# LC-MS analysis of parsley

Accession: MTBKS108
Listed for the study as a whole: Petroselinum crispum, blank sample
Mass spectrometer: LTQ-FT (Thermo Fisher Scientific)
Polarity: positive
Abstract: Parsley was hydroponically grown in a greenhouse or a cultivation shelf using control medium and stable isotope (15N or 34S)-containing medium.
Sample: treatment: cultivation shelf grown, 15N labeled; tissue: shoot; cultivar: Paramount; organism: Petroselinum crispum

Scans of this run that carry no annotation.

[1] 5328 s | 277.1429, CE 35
{"ms2": [[259.2744, 63], [249.0518, 12], [241.3050, 13], [236.0421, 11], [235.2405, 34], [231.2267, 23], [221.2097, 19], [207.0562, 14], [195.0504, 16], [179.2267, 8], [174.9758, 13], [163.1031, 11], [135.1662, 14], [82.9890, 100]]}

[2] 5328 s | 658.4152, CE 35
{"ms2": [[641.4748, 100], [640.7874, 23], [627.4075, 27], [615.3986, 56], [613.5263, 12], [606.5291, 46], [600.4885, 21], [599.4896, 26], [572.4277, 32], [555.4982, 22], [524.9243, 16], [517.5692, 13], [462.5554, 81], [461.8196, 34]]}

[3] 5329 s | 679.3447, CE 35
{"ms2": [[662.5266, 26], [661.4329, 44], [620.6733, 7], [619.5259, 18], [565.5021, 8], [551.2886, 10], [519.4932, 8], [517.8492, 7], [509.4014, 8], [508.2639, 33], [507.2874, 100], [489.9462, 10], [477.4894, 7], [429.3899, 30]]}

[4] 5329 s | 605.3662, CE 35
{"ms2": [[587.4526, 100], [586.7059, 28], [569.3867, 59], [531.3653, 22], [433.2915, 37], [415.2881, 29], [397.2883, 11], [359.2659, 17], [355.2122, 18], [341.2897, 39], [323.3025, 22], [299.2553, 26], [229.1163, 28], [227.1095, 14]]}

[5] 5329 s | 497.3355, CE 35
{"ms2": [[479.4710, 100], [185.0017, 33]]}

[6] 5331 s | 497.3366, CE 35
{"ms2": [[479.3921, 100], [184.9937, 36]]}

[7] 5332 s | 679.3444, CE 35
{"ms2": [[663.6794, 5], [662.4207, 33], [661.4823, 27], [657.7441, 8], [651.7817, 5], [647.2607, 5], [635.4052, 9], [623.4997, 6], [620.5048, 12], [619.4698, 11], [508.4103, 38], [507.2705, 100], [430.3508, 5], [429.2525, 25]]}

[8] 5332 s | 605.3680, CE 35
{"ms2": [[587.4323, 100], [569.4979, 35], [531.5807, 9], [461.5120, 8], [433.3111, 26], [415.3632, 17], [359.2894, 19], [355.2855, 13], [341.2815, 32], [323.2736, 13], [305.3131, 11], [229.1865, 24], [227.1348, 9], [225.1410, 9]]}

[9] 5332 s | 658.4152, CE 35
{"ms2": [[641.5436, 100], [640.7964, 39], [627.4084, 24], [623.5654, 23], [615.2031, 26], [606.5073, 26], [605.7979, 30], [599.3198, 35], [572.3282, 29], [480.4492, 21], [462.4047, 54], [461.4471, 32], [406.8525, 11], [379.2302, 12]]}

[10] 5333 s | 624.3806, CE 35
{"ms2": [[606.4788, 60], [605.4564, 100], [588.4766, 15], [587.3886, 28], [569.4051, 16], [565.6043, 10], [564.7358, 11], [563.6866, 10], [531.4106, 10], [479.4573, 14], [371.1937, 28], [341.4088, 11], [307.1177, 10], [227.1685, 24]]}

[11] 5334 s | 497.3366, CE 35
{"ms2": [[479.4107, 100], [184.9885, 37]]}

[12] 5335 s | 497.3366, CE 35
{"ms2": [[480.4102, 65], [479.4125, 100], [186.0762, 6], [185.0044, 53]]}

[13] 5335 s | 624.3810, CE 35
{"ms2": [[606.4598, 73], [605.4281, 100], [597.0818, 14], [587.4432, 27], [569.4448, 12], [565.5095, 13], [549.3549, 9], [479.4432, 14], [461.5159, 14], [433.4095, 10], [371.2612, 22], [309.3399, 26], [245.1509, 11], [227.1938, 18]]}

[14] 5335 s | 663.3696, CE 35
{"ms2": [[492.4636, 27], [491.3856, 100], [414.3018, 5], [413.2719, 20]]}

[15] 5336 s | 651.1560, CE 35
{"ms2": [[633.3896, 6], [632.5613, 5], [565.1752, 5], [519.2245, 68], [475.3808, 3], [433.1546, 5], [271.1514, 100]]}

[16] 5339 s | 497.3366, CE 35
{"ms2": [[480.4554, 100], [479.4470, 86], [186.0171, 6], [184.9927, 48]]}

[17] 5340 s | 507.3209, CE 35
{"ms2": [[489.4200, 100], [488.7995, 19], [445.2119, 6], [365.3661, 92], [335.2980, 4], [291.2584, 4]]}

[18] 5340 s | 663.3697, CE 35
{"ms2": [[647.4618, 4], [646.6446, 4], [492.3823, 25], [491.3348, 100], [414.2504, 4], [413.2576, 23]]}

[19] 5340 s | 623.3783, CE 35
{"ms2": [[606.4821, 42], [605.5045, 100], [588.4136, 11], [587.4415, 33], [569.5576, 11], [565.6876, 8], [563.5821, 8], [451.7821, 8], [371.2200, 25], [355.2332, 8], [309.2834, 10], [307.3150, 8], [233.0602, 9], [227.0982, 18]]}

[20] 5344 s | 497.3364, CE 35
{"ms2": [[480.4347, 70], [479.4827, 100], [186.1114, 5], [184.9637, 48]]}

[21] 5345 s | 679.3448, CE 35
{"ms2": [[662.6608, 14], [661.5570, 76], [660.6589, 41], [647.3261, 32], [643.5441, 14], [617.8249, 20], [605.3262, 17], [590.2122, 14], [577.4810, 20], [532.3037, 15], [507.4241, 100], [435.4642, 31], [429.3711, 42], [371.3789, 16]]}

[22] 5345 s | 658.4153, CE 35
{"ms2": [[641.2506, 15], [640.4820, 44], [639.5580, 22], [612.9955, 9], [612.1282, 22], [605.5642, 39], [600.6463, 10], [573.1823, 9], [546.4631, 9], [529.7117, 15], [479.3741, 24], [461.3605, 100], [443.3942, 15], [417.3483, 12]]}

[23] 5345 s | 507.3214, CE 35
{"ms2": [[489.2377, 100], [445.3541, 3], [365.4131, 73], [291.2153, 3]]}

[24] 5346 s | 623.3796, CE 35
{"ms2": [[613.8255, 10], [605.4820, 100], [604.6508, 27], [587.3407, 23], [569.4654, 13], [563.4515, 11], [549.3597, 8], [433.2523, 9], [371.3695, 16], [361.4070, 8], [343.2908, 10], [309.1271, 10], [307.2104, 9], [251.2767, 8]]}

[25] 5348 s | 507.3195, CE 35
{"ms2": [[489.3844, 100], [445.1599, 4], [365.4056, 88], [291.2392, 5]]}

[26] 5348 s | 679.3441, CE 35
{"ms2": [[669.8922, 19], [661.5411, 64], [660.5023, 25], [647.2625, 44], [635.4343, 19], [619.5092, 15], [589.1263, 14], [535.4738, 26], [507.3606, 100], [493.5659, 27], [437.7231, 17], [434.7526, 23], [429.2207, 16], [367.4435, 18]]}

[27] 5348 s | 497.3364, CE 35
{"ms2": [[481.4922, 86], [480.4327, 100], [479.4275, 3], [187.0520, 7], [186.0655, 15], [185.0197, 42]]}

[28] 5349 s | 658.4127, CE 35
{"ms2": [[641.6815, 28], [640.3194, 18], [639.5916, 47], [628.4333, 14], [619.2562, 17], [611.5881, 20], [605.4315, 33], [600.5712, 32], [537.3674, 17], [520.2051, 11], [461.3483, 100], [443.5212, 14], [383.2907, 19], [219.2688, 17]]}

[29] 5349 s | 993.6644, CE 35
{"ms2": [[601.3499, 7], [511.4841, 7], [497.3121, 100], [479.4416, 42], [478.7084, 3]]}

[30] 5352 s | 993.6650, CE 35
{"ms2": [[601.4907, 7], [511.4316, 7], [497.4518, 100], [496.8430, 12], [479.4009, 40], [478.7189, 4]]}

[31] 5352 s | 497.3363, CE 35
{"ms2": [[481.4789, 100], [479.8474, 14], [187.0818, 9], [186.1074, 17], [185.0461, 47]]}

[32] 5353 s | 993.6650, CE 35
{"ms2": [[601.2596, 11], [511.3798, 7], [498.4598, 21], [497.3710, 100], [480.5250, 6], [479.3998, 42], [419.3988, 3]]}

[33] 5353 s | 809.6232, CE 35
{"ms2": [[497.4218, 100], [479.5220, 4], [419.5046, 13], [313.3890, 10]]}

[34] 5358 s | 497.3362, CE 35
{"ms2": [[479.3925, 100], [184.9940, 32]]}

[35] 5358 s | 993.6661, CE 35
{"ms2": [[601.3273, 7], [511.3423, 7], [497.4359, 100], [496.6568, 11], [479.3589, 43]]}

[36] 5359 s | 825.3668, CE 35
{"ms2": [[693.3656, 61], [675.4808, 6], [513.5472, 4], [512.4867, 3], [271.0595, 100]]}

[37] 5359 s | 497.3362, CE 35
{"ms2": [[481.4193, 50], [480.3986, 100], [187.0760, 4], [186.0579, 12], [185.0248, 34]]}

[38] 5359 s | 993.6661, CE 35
{"ms2": [[601.2986, 10], [511.4826, 8], [498.4354, 16], [497.3993, 100], [480.5049, 6], [479.4237, 37]]}

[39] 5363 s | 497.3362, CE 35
{"ms2": [[479.4066, 100], [184.9977, 36]]}

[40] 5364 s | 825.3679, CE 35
{"ms2": [[693.3329, 61], [675.4559, 5], [271.0811, 100]]}

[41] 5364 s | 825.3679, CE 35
{"ms2": [[694.4584, 9], [693.3285, 61], [675.3898, 5], [272.1143, 5], [271.0724, 100]]}

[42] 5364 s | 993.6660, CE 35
{"ms2": [[601.3268, 8], [511.3693, 6], [498.4632, 17], [497.3873, 100], [480.4758, 6], [479.3764, 35]]}

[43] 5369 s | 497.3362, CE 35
{"ms2": [[479.3647, 100], [185.0302, 32]]}

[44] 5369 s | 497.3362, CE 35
{"ms2": [[480.4012, 57], [479.4510, 100], [186.1105, 5], [185.0034, 47]]}

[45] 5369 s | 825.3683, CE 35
{"ms2": [[693.2740, 59], [675.3500, 5], [271.0695, 100]]}

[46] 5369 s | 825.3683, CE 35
{"ms2": [[694.4340, 13], [693.3277, 63], [675.3577, 4], [513.5181, 3], [272.1771, 8], [271.0837, 100]]}

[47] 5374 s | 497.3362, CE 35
{"ms2": [[480.4481, 36], [479.4422, 100], [185.0224, 37]]}

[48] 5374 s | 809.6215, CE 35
{"ms2": [[497.4253, 100], [419.3154, 13], [313.3913, 8]]}

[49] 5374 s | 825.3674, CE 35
{"ms2": [[694.3049, 17], [693.3242, 54], [675.2936, 4], [513.4897, 4], [313.2236, 3], [272.1818, 10], [271.0806, 100]]}

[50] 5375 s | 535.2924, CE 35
{"ms2": [[517.4548, 20], [516.6027, 14], [507.3867, 4], [489.3117, 4], [479.4326, 3], [477.4805, 6], [476.6861, 8], [475.2637, 100], [451.2339, 3], [447.3727, 4]]}

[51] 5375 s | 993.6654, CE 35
{"ms2": [[602.3300, 10], [601.3422, 9], [512.4409, 5], [511.4353, 6], [499.4456, 10], [498.4209, 89], [497.3931, 100], [481.5768, 5], [480.4363, 40], [479.3719, 33]]}

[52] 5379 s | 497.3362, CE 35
{"ms2": [[480.4289, 44], [479.3948, 100], [185.0054, 41]]}

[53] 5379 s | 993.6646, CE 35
{"ms2": [[601.4556, 6], [511.5351, 7], [497.3992, 100], [496.7829, 10], [479.3718, 47]]}

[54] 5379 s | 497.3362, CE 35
{"ms2": [[481.4173, 62], [480.3893, 100], [187.1648, 4], [186.0307, 12], [185.0533, 38]]}

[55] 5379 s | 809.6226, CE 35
{"ms2": [[497.4067, 100], [479.5050, 3], [419.3339, 13], [313.3298, 9]]}

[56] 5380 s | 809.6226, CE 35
{"ms2": [[498.5185, 25], [497.4680, 100], [420.3831, 4], [419.3057, 13], [313.3624, 9]]}

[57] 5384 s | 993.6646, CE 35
{"ms2": [[601.6115, 4], [511.5278, 5], [497.3956, 100], [479.5408, 31], [478.7172, 4]]}

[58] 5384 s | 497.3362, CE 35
{"ms2": [[481.5104, 100], [480.5302, 27], [479.4521, 6], [187.0235, 8], [186.0320, 11], [185.0305, 29]]}

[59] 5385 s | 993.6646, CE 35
{"ms2": [[601.3232, 8], [511.4187, 5], [498.4344, 17], [497.4197, 100], [480.3692, 5], [479.4667, 35]]}

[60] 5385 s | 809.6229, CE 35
{"ms2": [[498.4974, 29], [497.4286, 100], [420.4636, 3], [419.4547, 15], [313.3442, 9]]}

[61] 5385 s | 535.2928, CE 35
{"ms2": [[518.8895, 4], [517.4469, 24], [516.3561, 8], [499.3669, 4], [489.3674, 7], [475.2438, 100], [461.5621, 5], [449.1307, 3], [432.4394, 3], [371.1963, 3], [369.3146, 4]]}

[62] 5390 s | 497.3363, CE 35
{"ms2": [[479.3751, 100], [185.0473, 35]]}

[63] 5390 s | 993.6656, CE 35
{"ms2": [[601.2695, 6], [511.4479, 4], [497.3292, 100], [479.4002, 39], [478.7686, 3]]}

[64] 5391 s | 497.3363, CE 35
{"ms2": [[481.4387, 100], [480.4811, 43], [479.6835, 7], [187.1407, 10], [186.0058, 15], [185.0384, 30]]}

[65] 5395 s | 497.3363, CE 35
{"ms2": [[479.4074, 100], [185.0970, 31]]}

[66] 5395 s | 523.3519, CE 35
{"ms2": [[505.4740, 65], [504.7675, 8], [185.0576, 100]]}

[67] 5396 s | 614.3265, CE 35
{"ms2": [[597.2570, 15], [596.3596, 41], [595.2225, 100], [571.6573, 12], [567.6288, 16], [565.6037, 12], [560.3706, 12], [555.2671, 21], [554.4265, 17], [553.5352, 21], [547.6461, 20], [539.6146, 35], [485.4455, 12], [458.9916, 12]]}

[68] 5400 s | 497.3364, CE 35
{"ms2": [[479.4643, 100], [478.8281, 8], [185.0828, 35]]}

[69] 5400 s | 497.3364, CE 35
{"ms2": [[480.4328, 60], [479.4417, 100], [186.0959, 5], [185.0434, 49]]}

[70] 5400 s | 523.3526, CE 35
{"ms2": [[505.3924, 67], [185.0316, 100]]}

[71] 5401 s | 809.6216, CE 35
{"ms2": [[497.3973, 100], [419.4013, 16], [313.3439, 8]]}

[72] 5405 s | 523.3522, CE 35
{"ms2": [[505.4894, 63], [184.9935, 100]]}

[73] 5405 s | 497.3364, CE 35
{"ms2": [[480.4108, 93], [479.4376, 100], [186.0399, 5], [185.0075, 59]]}

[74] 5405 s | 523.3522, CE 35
{"ms2": [[506.4695, 30], [505.4625, 56], [186.0830, 8], [184.9958, 100]]}

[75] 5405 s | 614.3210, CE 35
{"ms2": [[597.5051, 12], [596.4933, 64], [595.4363, 100], [578.6458, 12], [577.4623, 16], [569.4820, 15], [568.2112, 12], [563.1768, 12], [555.3926, 18], [554.3787, 22], [553.5128, 48], [541.6628, 13], [525.4219, 14], [483.2641, 22]]}

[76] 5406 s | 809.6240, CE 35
{"ms2": [[791.6024, 3], [497.4579, 100], [419.3419, 12], [313.3409, 7]]}

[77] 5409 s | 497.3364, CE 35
{"ms2": [[480.5349, 88], [479.4477, 100], [186.1237, 8], [185.0490, 58]]}

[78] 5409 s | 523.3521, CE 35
{"ms2": [[506.4257, 30], [505.4705, 60], [186.1075, 9], [185.0183, 100]]}

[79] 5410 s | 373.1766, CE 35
{"ms2": [[356.7354, 14], [355.3739, 96], [354.3520, 100], [337.1664, 14], [327.1742, 18], [326.2271, 36], [314.3755, 9], [313.3034, 12], [283.3533, 17], [280.2516, 11], [273.1363, 25], [253.7132, 8], [217.2640, 9], [195.0577, 11]]}

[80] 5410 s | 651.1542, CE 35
{"ms2": [[633.6311, 4], [632.8937, 6], [565.1642, 7], [519.2083, 70], [433.2023, 6], [271.0479, 100]]}

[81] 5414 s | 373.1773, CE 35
{"ms2": [[357.0783, 16], [355.2202, 100], [354.2680, 66], [344.3596, 13], [337.3011, 34], [332.0617, 18], [327.1633, 25], [326.0972, 35], [290.8836, 19], [280.2971, 20], [273.1553, 44], [228.9631, 11], [207.0901, 11], [121.0078, 10]]}

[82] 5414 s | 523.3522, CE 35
{"ms2": [[506.4460, 26], [505.4036, 60], [186.0960, 7], [185.0030, 100]]}

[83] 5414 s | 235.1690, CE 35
{"ms2": [[217.1325, 100], [207.1715, 8], [199.1766, 9], [189.1857, 82], [179.1334, 22], [175.0709, 46], [165.1389, 7], [147.1088, 9], [141.0155, 8], [137.0476, 9], [133.0091, 9], [124.9927, 12], [121.0004, 27], [118.9800, 9]]}

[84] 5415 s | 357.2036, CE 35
{"ms2": [[339.3718, 9], [338.3792, 8], [257.1216, 100]]}

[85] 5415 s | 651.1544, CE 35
{"ms2": [[633.6390, 6], [632.6475, 4], [565.2080, 7], [519.2583, 64], [475.3456, 3], [433.1114, 6], [403.2197, 3], [271.1547, 100]]}

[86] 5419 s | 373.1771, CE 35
{"ms2": [[357.1275, 10], [356.1274, 13], [355.2652, 100], [354.4079, 60], [337.1170, 13], [331.2371, 11], [327.1797, 13], [326.1421, 32], [299.1348, 11], [291.1376, 12], [281.1286, 17], [280.1978, 11], [273.1737, 63], [257.2306, 8]]}

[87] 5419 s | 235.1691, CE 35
{"ms2": [[217.0928, 100], [207.2059, 9], [199.0909, 7], [189.1744, 79], [179.0547, 23], [175.1704, 43], [161.0656, 7], [147.0670, 7], [141.0732, 10], [137.0720, 8], [133.0955, 9], [125.0041, 9], [121.0724, 27], [119.1000, 8]]}

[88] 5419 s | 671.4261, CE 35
{"ms2": [[653.7171, 5], [652.9675, 3], [635.6159, 3], [529.4603, 100], [528.8372, 6], [511.4979, 41], [493.4671, 10], [453.5110, 29], [441.3809, 19], [415.3014, 4], [313.3369, 77], [273.2507, 15], [255.1962, 9], [199.1359, 4]]}

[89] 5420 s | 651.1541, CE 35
{"ms2": [[633.4557, 6], [632.7583, 4], [565.2680, 6], [519.2164, 59], [475.1590, 5], [433.3361, 3], [271.0568, 100]]}

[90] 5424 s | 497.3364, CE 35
{"ms2": [[479.4777, 100], [478.7580, 10], [184.9892, 37]]}

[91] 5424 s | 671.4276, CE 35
{"ms2": [[653.5022, 9], [652.6786, 6], [529.4324, 100], [528.3074, 4], [511.3900, 29], [495.5143, 6], [493.3645, 10], [453.3958, 15], [441.3956, 11], [313.3311, 67], [311.3062, 3], [273.2027, 11], [255.3203, 10], [199.2277, 5]]}
